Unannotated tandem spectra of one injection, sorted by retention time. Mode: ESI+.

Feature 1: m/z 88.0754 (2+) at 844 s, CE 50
high (> 40 %):
88.0755 70.0652
mid (10–40 %):
43.0178 107.3572 45.9971
low (≤ 10 %):
79.2413

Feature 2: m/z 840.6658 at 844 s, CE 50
high (> 40 %):
654.3600 767.4366 749.4460 473.2579 704.1458 768.4584 607.3475

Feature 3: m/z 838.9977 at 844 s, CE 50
high (> 40 %):
110.0710 111.9734 127.0465 353.6612

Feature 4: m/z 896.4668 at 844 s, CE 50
high (> 40 %):
767.4399 605.7566

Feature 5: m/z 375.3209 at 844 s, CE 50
high (> 40 %):
283.9143 155.0595

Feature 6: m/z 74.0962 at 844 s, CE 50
high (> 40 %):
74.0963
mid (10–40 %):
46.0650

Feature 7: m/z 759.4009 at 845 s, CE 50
high (> 40 %):
1732.9946 758.3869 1120.2568 904.4947

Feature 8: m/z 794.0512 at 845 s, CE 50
high (> 40 %):
403.4220

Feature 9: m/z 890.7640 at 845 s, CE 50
high (> 40 %):
767.4363 654.3550 553.3063 866.5098
mid (10–40 %):
772.4194 655.3645 524.2487 768.4434 445.2068 637.3280 786.4322 766.3993 869.4965 467.1915 746.4169 466.2792 840.4667 772.9282 717.4100 736.3914 780.4205 601.3130 693.3832 656.3571 592.3242 694.3590 749.4456 653.3372

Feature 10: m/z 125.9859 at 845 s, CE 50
high (> 40 %):
84.9596 108.0443 74.4770 57.2817 48.8955

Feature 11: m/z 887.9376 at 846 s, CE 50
high (> 40 %):
110.0712 228.4268 139.6523 94.2472 94.1818

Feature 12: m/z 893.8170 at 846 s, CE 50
high (> 40 %):
484.2989 834.4350 461.3141

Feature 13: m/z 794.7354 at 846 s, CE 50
high (> 40 %):
649.3077 317.7414 698.0671 112.8900 285.0901

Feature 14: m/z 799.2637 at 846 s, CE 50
high (> 40 %):
724.9468 607.6738

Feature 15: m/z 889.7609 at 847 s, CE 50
high (> 40 %):
767.4405 518.2906

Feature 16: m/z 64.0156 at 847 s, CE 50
high (> 40 %):
50.9849 42.7179 45.4638 43.8975 50.2677 56.9897 48.5065 61.0344 52.2691 47.3756 46.6051 42.7469 58.8001 62.2381 42.4954 62.4725 52.6691 40.3950 60.0917 57.9156 58.0043

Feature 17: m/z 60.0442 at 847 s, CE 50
high (> 40 %):
60.0443
mid (10–40 %):
43.0177
low (≤ 10 %):
42.0337

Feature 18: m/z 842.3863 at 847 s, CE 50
high (> 40 %):
479.6662 511.8224

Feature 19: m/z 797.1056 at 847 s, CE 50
high (> 40 %):
654.3569 767.4442
mid (10–40 %):
793.1128 467.1840 524.2494 667.3646 693.3834 541.2824

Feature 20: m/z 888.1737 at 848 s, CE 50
high (> 40 %):
110.0713 120.0801 267.2740 199.2512 632.6619 136.8457

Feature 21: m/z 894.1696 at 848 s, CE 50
high (> 40 %):
3877.3462 3261.7910 1108.8556 1041.5972

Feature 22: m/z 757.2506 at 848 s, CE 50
high (> 40 %):
487.0249 571.2850 733.9109 662.3539 746.3683 662.8347 615.2364 413.1879 485.3333 695.8400 475.4937 753.3777 717.5729 730.5333 446.2976 722.6464 421.8495 643.1742

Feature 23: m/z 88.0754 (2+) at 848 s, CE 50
high (> 40 %):
88.0756 70.0652
mid (10–40 %):
43.0178
low (≤ 10 %):
152.0429 46.5255

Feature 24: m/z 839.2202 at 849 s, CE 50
high (> 40 %):
110.0716 294.9395 129.1024 729.3423

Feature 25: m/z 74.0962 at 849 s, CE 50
high (> 40 %):
74.0963
mid (10–40 %):
46.0650

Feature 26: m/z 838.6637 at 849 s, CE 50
high (> 40 %):
696.5462 736.6881 648.0856 544.6940 457.3816 538.4742 488.4834 512.8528 769.4614 672.0936 813.6843 495.7822 477.9001

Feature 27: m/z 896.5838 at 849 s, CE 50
high (> 40 %):
716.8796 734.4524

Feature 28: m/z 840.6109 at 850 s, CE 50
high (> 40 %):
654.3592 672.7634 415.2227 554.2794 438.6747 407.8929

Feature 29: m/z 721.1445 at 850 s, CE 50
high (> 40 %):
110.0711 84.0804 86.0964
mid (10–40 %):
129.1023 120.0805

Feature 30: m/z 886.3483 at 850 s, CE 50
high (> 40 %):
110.0715 129.1023
mid (10–40 %):
180.7883 264.1190 488.5297 218.9966

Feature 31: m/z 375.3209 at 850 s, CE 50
high (> 40 %):
215.5021 72.4048 257.9232

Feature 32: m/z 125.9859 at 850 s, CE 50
high (> 40 %):
108.0447 84.9598 124.0941

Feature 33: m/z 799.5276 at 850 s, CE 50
high (> 40 %):
618.6801

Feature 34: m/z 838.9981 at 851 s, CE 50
high (> 40 %):
110.0712
mid (10–40 %):
105.1485 110.0412 698.9575

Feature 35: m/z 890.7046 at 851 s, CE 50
high (> 40 %):
767.4455 654.3586 768.4459 773.4269 553.3083
mid (10–40 %):
772.4258 813.4249 866.5110 820.4835 655.3574 467.1873 524.2483 882.4945 441.1985 400.1621 749.4398 732.4036 423.1908 762.4203 494.2738 842.4538 412.2211 714.3481 538.2291 726.3781

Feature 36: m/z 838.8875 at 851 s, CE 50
high (> 40 %):
110.0714 400.2404 129.1030 171.9962

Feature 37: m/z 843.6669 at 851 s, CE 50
high (> 40 %):
768.4591

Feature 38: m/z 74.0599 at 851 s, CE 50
high (> 40 %):
46.0650
low (≤ 10 %):
74.0602

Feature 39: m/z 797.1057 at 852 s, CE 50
high (> 40 %):
654.3603 767.4459 553.3112 467.1918 768.4495 637.3234 772.9238
mid (10–40 %):
772.4253 687.3882 531.5971 423.2040

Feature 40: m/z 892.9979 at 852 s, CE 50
high (> 40 %):
410.3971 645.2804

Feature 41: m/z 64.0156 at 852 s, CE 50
high (> 40 %):
56.0550 41.9516

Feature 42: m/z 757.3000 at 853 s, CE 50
high (> 40 %):
757.1707 5952.2573 755.8201

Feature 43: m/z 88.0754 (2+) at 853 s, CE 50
high (> 40 %):
88.0756 70.0652
mid (10–40 %):
43.0178 43.0542 107.8108
low (≤ 10 %):
66.3304 64.6140 45.8164 51.0852 59.7298 53.2290 61.2578 43.5935 59.1937

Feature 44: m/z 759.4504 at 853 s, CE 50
high (> 40 %):
746.7814 423.7169

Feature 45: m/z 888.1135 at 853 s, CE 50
high (> 40 %):
110.0714 279.9491 284.9436 178.1375

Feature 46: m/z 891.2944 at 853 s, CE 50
high (> 40 %):
654.3600 767.4395 467.1883 772.9304 768.4464 441.1908 749.4396 772.4212 820.4797 524.2477
mid (10–40 %):
553.3129 554.2963 497.2185 857.4328 595.3557 829.4586 504.3145 400.1639

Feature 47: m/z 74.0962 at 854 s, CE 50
high (> 40 %):
74.0963
mid (10–40 %):
46.0650

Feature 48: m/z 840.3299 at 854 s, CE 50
high (> 40 %):
648.8765 451.7262

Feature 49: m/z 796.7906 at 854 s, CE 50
high (> 40 %):
654.3564 772.4222 656.3541 749.4384 430.2798

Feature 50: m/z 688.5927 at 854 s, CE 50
high (> 40 %):
110.0711 86.0963 120.0807 84.0803 645.4099 296.0068

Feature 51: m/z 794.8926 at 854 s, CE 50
high (> 40 %):
86.0961 141.8624 110.0721 576.5234 304.1888 546.3439

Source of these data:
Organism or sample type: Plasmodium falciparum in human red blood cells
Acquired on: Thermo Orbitrap Exploris 240
Time: 8 h
Material: red blood cells
Strain: PfD7-GFP
Dose: 41 µM
Health: infected
This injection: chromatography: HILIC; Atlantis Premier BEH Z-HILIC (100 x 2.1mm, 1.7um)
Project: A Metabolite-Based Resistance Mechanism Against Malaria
